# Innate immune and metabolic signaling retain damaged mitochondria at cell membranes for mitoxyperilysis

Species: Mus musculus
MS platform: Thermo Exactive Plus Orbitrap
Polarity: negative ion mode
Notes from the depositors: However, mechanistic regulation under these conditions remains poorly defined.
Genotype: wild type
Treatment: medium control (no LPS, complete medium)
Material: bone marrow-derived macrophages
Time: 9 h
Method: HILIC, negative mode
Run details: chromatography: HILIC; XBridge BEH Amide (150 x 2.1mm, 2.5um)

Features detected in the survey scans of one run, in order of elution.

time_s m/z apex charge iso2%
536 406.198 4.2e5 1 -
536 114.934 3.3e5 - -
536 442.175 3.2e5 1 30
536 118.927 2.8e5 - -
536 228.043 2.3e5 - -
536 165.056 2.1e5 - -
536 74.024 2.0e5 - -
536 818.631 1.2e5 - -
536 87.045 9.8e4 - -
536 230.040 6.9e4 - -
536 197.082 5.7e4 - -
536 410.152 5.5e4 - -
539 117.929 1.2e6 - -
539 73.029 8.7e5 - -
539 130.023 8.2e5 - -
539 117.019 6.1e5 - -
539 86.033 5.4e5 1 -
539 228.944 1.6e5 - -
539 103.040 1.5e5 - -
539 99.045 8.4e4 - -
539 88.004 8.0e4 - -
539 255.233 7.9e4 - -
539 157.087 5.9e4 - -
539 153.869 5.0e4 - -
539 820.627 3.9e4 - -
541 201.802 1.6e5 - -
541 223.849 7.6e4 - -
541 277.094 3.7e4 - -
544 712.472 9.0e4 1 34
544 284.055 4.6e4 - -
544 762.570 4.3e4 - -
546 734.537 6.8e5 1 29
546 119.947 3.8e5 - -
546 479.147 1.3e5 - -
546 481.145 3.7e4 - -
548 96.922 8.8e5 - -
548 152.884 3.8e5 - -
548 150.887 3.3e5 - -
548 270.798 1.1e5 - -
548 121.944 1.1e5 - -
548 266.804 1.0e5 - -
548 263.078 6.6e4 - -
548 108.902 6.4e4 - -
548 846.666 5.0e4 - -
548 233.103 4.5e4 - -
548 701.535 4.5e4 - -
551 199.805 9.6e5 - -
551 166.018 3.7e5 - -
551 220.065 2.9e5 - -
551 160.842 2.8e5 - -
551 219.855 2.7e5 - -
551 162.839 2.7e5 - -
551 221.852 2.3e5 - -
551 70.946 1.2e5 - -
551 225.933 8.8e4 - -
551 243.899 7.3e4 - -
551 201.889 6.2e4 - -
551 193.815 5.9e4 - -
551 245.897 4.3e4 - -
551 768.536 3.7e4 - -
553 230.950 1.5e5 - -
553 72.943 1.3e5 - -
553 171.832 6.8e4 - -
553 232.947 5.1e4 - -
553 87.972 4.2e4 - -
553 272.795 3.7e4 - -
556 883.538 2.1e5 1 -
556 404.186 1.5e5 1 -
556 275.103 1.4e5 - -
556 321.091 1.2e5 - -
556 202.028 1.0e5 - -
556 313.119 6.5e4 - -
556 340.081 5.7e4 - -
556 356.094 5.1e4 - -
556 795.554 4.7e4 - -
558 201.113 8.4e5 1 -
558 885.554 6.3e5 1 -
558 396.087 4.3e5 1 -
558 301.121 3.1e5 1 -
558 857.523 2.9e5 1 -
558 247.118 1.6e5 - -
558 193.048 1.5e5 - -
558 158.061 1.2e5 - -
558 143.071 1.1e5 - -
558 255.088 9.6e4 - -
558 171.066 9.0e4 - -
558 117.035 7.8e4 - -
558 193.046 7.6e4 - -
558 74.006 7.0e4 - -
558 136.991 6.8e4 - -
558 270.007 6.5e4 - -
558 62.048 6.1e4 - -
558 229.144 6.1e4 - -
558 417.241 5.2e4 - -
558 155.071 5.1e4 - -
558 175.061 5.1e4 - -
558 671.467 4.4e4 - -
558 164.035 3.8e4 - -
558 136.040 3.6e4 - -
560 391.050 4.6e5 1 37
560 486.183 4.0e5 - -
560 74.007 3.8e5 - -
560 667.191 2.8e5 1 -
560 228.944 2.7e5 - -
560 141.017 2.7e5 - -
560 450.207 2.5e5 - -
560 186.978 2.5e5 - -
560 433.017 2.2e5 - -
560 157.051 1.8e5 - -
560 158.939 1.8e5 - -
560 249.978 1.7e5 - -
560 171.060 1.5e5 - -
560 152.996 1.0e5 - -
560 88.004 9.3e4 - -
560 99.045 9.2e4 - -
560 165.019 8.3e4 - -
560 474.964 5.8e4 - -
560 99.926 5.5e4 - -
560 418.069 5.2e4 - -
560 118.969 5.1e4 - -
560 200.986 5.0e4 - -
560 208.960 5.0e4 - -
560 243.160 4.6e4 - -
560 873.554 3.9e4 - -
563 248.080 1.2e6 2 -
563 134.866 4.1e5 - -
563 293.096 1.9e5 - -
563 172.098 1.5e5 - -
563 188.975 9.2e4 - -
563 215.129 6.2e4 - -
565 131.071 7.3e5 1 -
565 187.098 5.3e5 1 -
565 145.051 2.7e5 - -
565 137.036 1.1e5 - -
565 249.078 1.1e5 - -
565 673.484 9.9e4 1 -
565 623.418 7.4e4 - -
565 123.012 6.0e4 - -
565 889.584 5.5e4 - -
565 821.557 5.0e4 - -
565 114.936 4.6e4 - -
565 287.150 4.0e4 - -
565 315.181 3.9e4 - -
568 309.091 3.9e5 1 -
568 859.539 3.8e5 1 -
568 268.801 1.7e5 - -
568 288.127 1.5e5 - -
568 847.539 1.3e5 1 -
568 210.842 1.2e5 - -
568 849.555 1.0e5 1 -
568 497.167 6.5e4 - -
568 339.200 6.2e4 - -
568 400.101 5.6e4 - -
568 152.939 5.3e4 - -
568 345.068 5.2e4 - -
568 110.899 4.9e4 - -
568 831.506 4.9e4 - -
568 326.759 4.0e4 - -
568 819.506 3.9e4 - -
568 257.176 3.8e4 - -
570 833.521 1.2e6 1 -
570 159.066 2.2e5 - -
570 97.066 8.2e4 - -
570 375.166 6.5e4 - -
570 893.497 6.4e4 - -
570 599.829 6.2e4 - -
573 438.170 3.2e5 1 -
573 537.319 2.8e5 1 -
573 160.040 1.1e5 - -
573 559.305 1.0e5 - -
573 645.452 8.7e4 - -
573 300.067 8.0e4 - -
573 214.028 7.8e4 - -
573 208.845 7.8e4 - -
573 474.147 7.3e4 - -
573 379.143 7.0e4 - -
573 171.832 6.2e4 - -
573 288.072 4.0e4 - -
573 772.517 3.6e4 - -
575 807.506 1.1e6 1 17
575 111.020 8.7e5 - -
575 134.061 5.4e5 - -
575 557.289 4.8e5 1 -
575 138.056 4.7e5 - -
575 535.303 4.4e5 1 -
575 80.917 2.9e5 - -
575 531.272 2.8e5 - -
575 533.288 2.6e5 1 -
575 78.919 2.2e5 - -
575 805.491 2.1e5 1 -
575 449.174 1.7e5 - -
575 821.522 1.3e5 1 -
575 189.113 1.1e5 - -
575 300.039 1.1e5 - -
575 523.303 1.1e5 - -
575 293.054 1.0e5 - -
575 154.881 1.0e5 - -
575 98.025 8.2e4 - -
575 277.119 8.0e4 - -
575 785.521 6.8e4 - -
575 305.096 6.7e4 - -
575 350.118 6.6e4 - -
575 212.839 5.9e4 - -
575 285.126 5.9e4 - -
575 182.046 5.8e4 - -
575 323.107 5.5e4 - -
575 255.822 5.2e4 - -
575 96.977 5.0e4 - -
575 124.007 4.5e4 - -
575 832.515 4.4e4 - -
575 208.061 4.2e4 - -
575 128.999 4.0e4 - -
577 511.304 8.0e5 1 -
577 158.082 4.0e5 - -
577 241.072 2.1e5 2 -
577 97.029 1.9e5 - -
577 113.024 1.3e5 - -
577 184.098 1.3e5 - -
577 72.993 1.1e5 - -
577 96.960 9.3e4 - -
577 130.957 7.1e4 - -
577 147.030 6.9e4 - -
577 647.468 4.6e4 - -
577 367.133 4.4e4 - -
577 619.436 4.4e4 - -
577 601.826 4.3e4 - -
577 899.533 4.2e4 - -
577 781.492 4.2e4 - -
577 175.001 3.9e4 - -
577 463.265 3.8e4 - -
580 188.093 1.2e6 1 -
580 181.051 8.7e5 1 -
580 339.115 5.2e5 - -
580 567.247 3.6e5 1 30
580 349.106 2.8e5 1 29
580 315.057 2.5e5 - -
580 307.098 2.4e5 1 -
580 204.066 2.4e5 1 -
580 208.002 1.9e5 - -
580 101.024 1.8e5 - -
580 341.112 1.8e5 - -
580 133.051 1.5e5 - -
580 398.266 1.5e5 - -
580 245.093 1.4e5 - -
580 619.290 1.4e5 1 -
580 281.248 1.3e5 - -
580 172.999 1.2e5 - -
580 317.054 9.8e4 - -
580 779.475 9.4e4 1 -
580 155.002 9.2e4 - -
580 529.256 8.5e4 - -
580 201.077 7.9e4 - -
580 453.176 7.9e4 - -
580 337.039 5.9e4 - -
580 245.103 5.6e4 - -
580 333.111 5.2e4 - -
580 342.078 5.1e4 - -
580 115.004 5.0e4 - -
580 143.035 4.9e4 - -
580 791.557 4.8e4 - -
580 295.119 3.9e4 - -
580 161.046 3.7e4 - -
582 392.183 7.0e5 1 -
582 507.272 6.4e5 1 -
582 360.160 4.7e5 1 -
582 71.050 3.7e5 - -
582 396.136 3.4e5 - -
582 71.013 2.8e5 - -
582 428.159 1.7e5 1 33
582 398.133 1.2e5 - -
582 514.284 1.0e5 - -
582 69.034 8.1e4 - -
582 227.129 6.3e4 - -
582 257.819 6.1e4 - -
582 245.043 5.6e4 - -
582 233.093 5.1e4 - -
582 203.093 4.9e4 - -
582 173.046 4.3e4 - -
582 818.475 4.1e4 - -
582 838.564 4.0e4 - -
585 495.272 1.7e5 - -
585 245.096 1.4e5 - -
585 746.499 8.4e4 1 -
585 375.096 6.2e4 - -
585 579.391 4.1e4 - -
585 699.499 3.9e4 - -
587 483.273 1.1e6 1 -
587 337.123 6.1e5 1 -
587 394.144 2.1e5 1 -
587 373.100 1.6e5 - -
587 784.517 1.2e5 - -
587 432.118 8.5e4 - -
587 772.533 8.0e4 - -
587 846.508 4.6e4 - -
590 732.484 6.5e5 1 -
590 121.030 4.5e5 - -
590 141.017 4.1e5 - -
590 748.533 3.4e5 1 -
590 758.502 3.2e5 1 -
590 746.515 2.4e5 - -
590 750.549 2.4e5 1 -
590 430.121 2.0e5 - -
590 762.523 1.9e5 - -
590 353.118 1.9e5 - -
590 398.104 1.4e5 - -
590 774.548 1.3e5 1 -
590 776.564 8.7e4 - -
590 179.035 7.7e4 - -
590 389.094 7.0e4 - -
590 209.046 7.0e4 - -
590 365.164 6.7e4 - -
590 164.839 6.1e4 - -
590 295.076 4.9e4 - -
590 233.103 4.3e4 - -
590 241.108 3.8e4 - -
592 722.515 4.7e5 1 -
592 176.039 3.4e5 - -
592 820.566 3.1e5 1 23
592 148.044 2.2e5 - -
592 255.114 1.9e5 - -
592 351.138 1.0e5 - -
592 706.469 9.7e4 1 -
592 844.612 5.3e4 - -
592 735.504 3.7e4 - -
592 256.101 3.6e4 - -
594 243.135 7.5e5 1 7
594 125.899 2.9e5 - -
594 142.051 2.4e5 - -
594 134.047 2.0e5 - -
594 766.543 1.7e5 1 -
594 724.532 9.2e4 1 -
594 170.082 8.6e4 - -
594 279.111 6.2e4 - -
594 752.565 5.7e4 - -
594 296.082 5.5e4 - -
594 816.580 5.5e4 - -
594 191.053 4.9e4 - -
597 135.895 1.1e6 1 27
597 173.082 7.1e5 1 -
597 794.550 5.5e5 1 31
597 792.535 1.9e5 - -
597 726.547 1.7e5 1 -
597 818.595 1.4e5 1 -
597 698.515 1.1e5 1 -
597 764.527 7.4e4 - -
597 226.031 7.1e4 - -
597 141.092 4.4e4 - -
597 183.103 4.4e4 - -
597 780.535 3.8e4 - -
599 277.060 1.0e6 1 29
599 126.002 7.2e5 - -
599 172.007 6.4e5 - -
599 700.531 5.7e5 1 11
599 766.520 4.6e5 1 31
599 132.900 4.4e5 - -
599 219.087 2.3e5 - -
599 169.992 1.8e5 - -
599 455.241 1.4e5 - -
599 83.991 1.3e5 - -
599 728.563 1.2e5 1 -
599 672.498 1.1e5 - -
599 169.087 1.1e5 - -
599 146.025 1.0e5 - -
599 185.082 9.9e4 - -
599 564.250 9.2e4 - -
599 114.056 9.2e4 - -
599 381.149 9.1e4 - -
599 265.075 8.4e4 - -
599 241.083 8.3e4 - -
599 780.571 7.4e4 1 -
599 224.068 6.7e4 - -
599 600.227 5.7e4 - -
599 130.013 5.1e4 - -
599 158.046 4.6e4 - -
599 101.007 4.5e4 - -
599 114.020 4.4e4 - -
599 704.453 3.9e4 - -
599 112.040 3.8e4 - -
602 526.165 1.1e6 1 4
602 498.289 8.2e5 1 -
602 742.541 4.9e5 1 -
602 145.051 2.7e5 - -
602 744.558 2.7e5 1 10
602 740.502 2.6e5 1 33
602 149.028 1.4e5 - -
602 270.117 1.4e5 1 -
602 714.510 1.2e5 1 -
602 144.045 1.0e5 - -
602 376.134 8.6e4 - -
602 378.149 7.0e4 - -
602 74.032 3.9e4 - -
602 127.017 3.9e4 - -
602 221.800 3.7e4 - -
602 406.198 3.7e4 - -
604 181.000 3.4e5 - -
604 716.526 3.2e5 1 -
604 101.061 1.8e5 - -
604 688.495 1.1e5 1 -
604 164.839 9.8e4 - -
604 422.142 5.5e4 - -
